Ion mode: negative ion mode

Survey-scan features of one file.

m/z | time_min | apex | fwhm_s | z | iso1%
102.935 | 8.96 | 1.2e1 | 10 | - | -
118.929 | 8.98 | 6.1e0 | 12 | - | -
165.903 | 9.00 | 5.1e0 | 8 | - | -
673.987 | 9.03 | 6.1e0 | 11 | - | -
525.059 | 9.03 | 6.1e0 | 8 | - | -
117.930 | 9.05 | 1.6e1 | 14 | - | -
174.865 | 9.05 | 1.5e1 | 5 | - | -
140.899 | 9.05 | 1.4e1 | 11 | - | -
263.821 | 9.05 | 4.1e0 | 9 | - | -
630.985 | 9.06 | 1.3e1 | 7 | - | -
250.945 | 9.06 | 1.3e1 | 6 | - | -
188.884 | 9.06 | 1.2e1 | 14 | - | -
103.918 | 9.06 | 6.1e0 | 10 | - | -
136.894 | 9.06 | 6.1e0 | 11 | - | -
932.867 | 9.06 | 4.1e0 | 9 | - | -
362.869 | 9.06 | 3.0e0 | 9 | - | -
145.902 | 9.08 | 1.5e1 | 11 | - | -
638.028 | 9.08 | 1.0e1 | 9 | - | -
129.933 | 9.08 | 7.1e0 | 6 | - | -
104.928 | 9.08 | 6.3e0 | 10 | - | -
270.867 | 9.11 | 1.5e1 | 14 | - | -
237.867 | 9.11 | 4.1e0 | 7 | - | -
190.891 | 9.13 | 1.5e1 | 9 | - | -
248.937 | 9.13 | 1.4e1 | 11 | - | -
307.792 | 9.13 | 9.1e0 | 10 | - | -
300.799 | 9.13 | 6.1e0 | 7 | - | -
528.083 | 9.15 | 1.0e1 | 5 | - | -
368.981 | 9.15 | 9.1e0 | 5 | - | -
176.865 | 9.17 | 1.1e1 | 8 | - | -
118.936 | 9.17 | 8.1e0 | 8 | - | -
220.833 | 9.18 | 1.2e1 | 9 | - | -
318.762 | 9.18 | 6.1e0 | 9 | - | -
221.154 | 9.20 | 1.7e1 | 6 | - | -
102.951 | 9.20 | 1.4e1 | 13 | - | -
103.922 | 9.20 | 7.4e0 | 13 | - | -
322.744 | 9.22 | 6.1e0 | 8 | - | -
304.798 | 9.23 | 1.5e1 | 5 | - | -
114.933 | 9.23 | 7.1e0 | 10 | - | -
238.869 | 9.23 | 6.1e0 | 5 | - | -
188.890 | 9.25 | 1.2e1 | 7 | - | -
